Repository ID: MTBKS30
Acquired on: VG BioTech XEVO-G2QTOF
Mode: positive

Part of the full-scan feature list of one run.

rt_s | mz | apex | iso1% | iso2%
61 | 142.123 | 1.0e3 | - | -
61 | 111.080 | 2.3e2 | - | -
61 | 144.101 | 5.8e1 | - | -
64 | 143.123 | 6.0e1 | - | -
66 | 93.071 | 1.3e2 | - | -
66 | 112.086 | 3.4e1 | - | -
68 | 143.124 | 5.5e1 | - | -
77 | 70.065 | 2.2e2 | - | -
77 | 128.104 | 1.4e2 | - | -
79 | 128.108 | 1.5e2 | - | -
92 | 143.127 | 2.8e1 | - | -
97 | 93.071 | 7.2e1 | - | -
98 | 143.125 | 6.9e1 | - | -
104 | 111.080 | 2.5e2 | - | -
105 | 142.122 | 2.2e3 | 13 | -
110 | 93.069 | 6.7e2 | 9 | -
110 | 103.053 | 4.2e2 | - | -
110 | 77.038 | 2.5e2 | - | -
110 | 121.064 | 4.4e3 | 10 | 1
111 | 91.053 | 2.8e2 | - | -
122 | 95.051 | 8.7e1 | - | -
123 | 151.074 | 1.9e3 | 14 | -
123 | 91.054 | 7.8e2 | - | -
123 | 119.048 | 6.5e2 | - | -
123 | 95.047 | 1.0e2 | - | -
126 | 120.054 | 4.6e1 | - | -
129 | 138.092 | 1.2e2 | - | -
135 | 135.043 | 8.7e1 | - | -
135 | 79.053 | 6.2e1 | - | -
135 | 167.071 | 4.9e1 | - | -
138 | 109.063 | 2.8e2 | - | -
138 | 133.028 | 2.0e2 | - | -
139 | 137.059 | 4.1e2 | - | -
140 | 165.055 | 5.8e2 | - | -
140 | 197.081 | 4.4e2 | - | -
140 | 81.068 | 9.7e1 | - | -
140 | 94.041 | 5.1e1 | - | -
142 | 91.054 | 1.0e2 | - | -
146 | 182.080 | 3.6e2 | - | -
152 | 105.031 | 2.4e1 | - | -
152 | 105.035 | 8.3e1 | - | -
152 | 188.034 | 5.3e2 | - | -
152 | 132.042 | 2.4e2 | - | -
153 | 160.039 | 1.1e3 | - | -
153 | 206.043 | 6.4e2 | - | -
153 | 189.034 | 5.2e1 | - | -
154 | 161.041 | 1.5e2 | - | -
161 | 77.039 | 8.4e1 | - | -
161 | 163.039 | 2.1e3 | 10 | -
161 | 135.043 | 4.7e2 | - | -
161 | 107.050 | 1.5e2 | - | -
162 | 145.028 | 8.5e2 | - | -
162 | 117.032 | 5.4e2 | 14 | -
162 | 89.038 | 4.1e2 | - | -
162 | 136.048 | 1.1e2 | - | -
169 | 105.069 | 2.7e2 | - | -
169 | 120.058 | 7.1e1 | - | -
170 | 135.080 | 1.5e3 | 12 | -
170 | 79.055 | 8.0e1 | - | -
170 | 103.057 | 7.6e1 | - | -
171 | 120.053 | 6.2e1 | - | -
173 | 628.170 | 1.5e2 | - | -
173 | 147.065 | 9.4e1 | - | -
175 | 145.049 | 4.9e1 | - | -
176 | 303.050 | 3.4e3 | 17 | 2
176 | 465.103 | 3.0e3 | 29 | 7
176 | 611.164 | 2.8e2 | 35 | -
176 | 129.051 | 1.4e2 | - | -
176 | 85.030 | 7.0e1 | - | -
176 | 627.143 | 2.9e2 | - | -
176 | 773.216 | 2.2e3 | 44 | 10
176 | 129.056 | 1.3e2 | - | -
177 | 627.157 | 6.8e2 | 24 | -
177 | 466.097 | 4.2e2 | - | -
177 | 611.142 | 9.1e1 | - | -
177 | 127.041 | 4.3e1 | - | -
177 | 85.026 | 8.7e1 | - | -
179 | 304.062 | 1.2e2 | - | -
179 | 628.166 | 8.4e1 | - | -
180 | 627.167 | 8.6e1 | - | -
183 | 449.108 | 3.8e3 | - | -
183 | 287.055 | 3.7e3 | - | -
183 | 757.219 | 1.9e3 | 53 | -
183 | 612.160 | 1.7e2 | - | -
185 | 163.038 | 1.3e3 | - | -
185 | 145.029 | 6.4e2 | - | -
186 | 135.044 | 5.6e2 | - | -
188 | 611.159 | 9.8e2 | 39 | -
188 | 85.027 | 8.9e1 | - | -
188 | 129.054 | 8.7e1 | - | -
189 | 287.055 | 4.7e3 | 18 | -
189 | 449.108 | 4.1e3 | 20 | 3
189 | 595.170 | 4.6e2 | - | -
189 | 433.110 | 3.9e1 | - | -
189 | 757.220 | 2.5e3 | 40 | -
192 | 149.057 | 1.5e2 | - | -
192 | 134.038 | 7.0e1 | - | -
193 | 145.028 | 1.4e3 | 10 | -
193 | 89.038 | 2.8e2 | - | -
193 | 117.033 | 4.4e2 | - | -
193 | 149.062 | 7.0e1 | - | -
193 | 177.053 | 8.8e2 | - | -
193 | 118.034 | 8.1e1 | - | -
193 | 77.040 | 5.0e1 | - | -
201 | 640.272 | 1.7e2 | - | -
202 | 607.290 | 1.9e2 | - | -
203 | 404.192 | 2.0e2 | - | -
203 | 625.312 | 1.1e2 | - | -
203 | 606.274 | 9.9e2 | 47 | -
203 | 588.264 | 2.1e2 | - | -
204 | 624.285 | 9.0e2 | 30 | -
204 | 171.077 | 2.6e2 | - | -
204 | 185.083 | 1.3e2 | - | -
208 | 121.100 | 1.3e2 | - | -
208 | 95.084 | 4.6e2 | - | -
208 | 189.127 | 2.9e2 | - | -
208 | 123.079 | 2.7e2 | - | -
209 | 119.085 | 1.5e2 | - | -
209 | 161.130 | 1.4e2 | - | -
209 | 147.081 | 9.6e1 | - | -
209 | 113.059 | 9.2e1 | - | -
209 | 207.137 | 5.8e2 | - | -
209 | 149.096 | 5.0e2 | - | -
209 | 165.126 | 9.2e1 | - | -
209 | 85.065 | 3.8e1 | - | -
216 | 86.096 | 6.5e2 | - | -
234 | 465.103 | 2.2e3 | 27 | -
234 | 147.061 | 1.4e2 | - | -
235 | 303.050 | 1.7e4 | 17 | -
235 | 611.162 | 2.6e3 | 42 | 8
235 | 129.054 | 5.1e2 | - | -
235 | 85.028 | 3.2e2 | - | -
235 | 147.066 | 2.9e2 | - | -
236 | 305.064 | 2.2e2 | - | -
236 | 71.047 | 1.2e2 | - | -
236 | 145.052 | 5.6e1 | - | -
251 | 147.066 | 1.1e2 | - | -
251 | 287.054 | 1.0e4 | 18 | 2
251 | 449.107 | 1.5e3 | 22 | -
251 | 85.029 | 2.3e2 | - | -
251 | 71.048 | 7.2e1 | - | -
252 | 596.161 | 4.0e2 | - | -
252 | 129.055 | 3.0e2 | - | -
263 | 177.053 | 5.9e2 | - | -
267 | 177.054 | 6.1e2 | - | -
273 | 153.099 | 3.1e1 | - | -
274 | 606.274 | 1.0e4 | 37 | -
274 | 624.285 | 9.0e3 | - | -
274 | 438.195 | 3.1e3 | - | -
274 | 299.165 | 7.8e2 | - | -
274 | 588.263 | 7.5e2 | - | -
274 | 281.150 | 5.9e2 | - | -
274 | 187.074 | 1.2e2 | - | -
274 | 449.222 | 8.3e1 | - | -
274 | 609.253 | 5.3e1 | - | -
274 | 153.093 | 5.0e1 | - | -
275 | 589.278 | 2.1e2 | - | -
275 | 132.010 | 1.4e2 | - | -
275 | 107.085 | 9.8e1 | - | -
275 | 157.102 | 5.6e1 | - | -
277 | 159.114 | 4.2e1 | - | -
278 | 590.277 | 1.2e4 | - | -
278 | 609.295 | 3.8e3 | - | -
278 | 572.268 | 2.4e3 | 36 | -
278 | 169.085 | 2.0e3 | - | -
278 | 171.079 | 1.8e3 | 8 | -
278 | 610.288 | 1.2e3 | - | -
278 | 123.080 | 5.7e2 | - | -
278 | 415.224 | 5.2e2 | 41 | -
278 | 209.098 | 3.8e2 | - | -
278 | 125.058 | 3.2e2 | - | -
278 | 302.162 | 2.3e2 | - | -
278 | 161.096 | 2.2e2 | - | -
278 | 122.024 | 2.0e2 | - | -
278 | 211.112 | 1.6e2 | - | -
278 | 147.082 | 1.1e2 | - | -
278 | 197.096 | 1.1e2 | - | -
278 | 124.083 | 1.0e2 | - | -
278 | 387.178 | 8.0e1 | - | -
278 | 109.066 | 6.5e1 | - | -
278 | 305.149 | 2.4e1 | - | -
279 | 283.168 | 2.5e3 | - | -
279 | 263.145 | 7.7e2 | - | -
279 | 261.124 | 2.3e2 | - | -
279 | 223.108 | 1.9e2 | - | -
279 | 264.143 | 1.7e2 | - | -
279 | 555.245 | 8.2e1 | - | -
280 | 433.243 | 7.0e1 | - | -
289 | 610.305 | 1.9e3 | - | -
294 | 109.100 | 6.9e2 | - | -
294 | 165.161 | 8.6e1 | - | -
296 | 291.213 | 2.7e1 | - | -
306 | 171.078 | 9.0e1 | - | -
311 | 177.053 | 5.1e2 | - | -
315 | 170.089 | 1.4e2 | - | -
315 | 125.092 | 8.8e1 | - | -
316 | 171.077 | 5.7e1 | - | -
318 | 125.099 | 1.0e2 | - | -
324 | 503.265 | 1.5e3 | - | -
324 | 583.221 | 9.4e2 | 41 | -
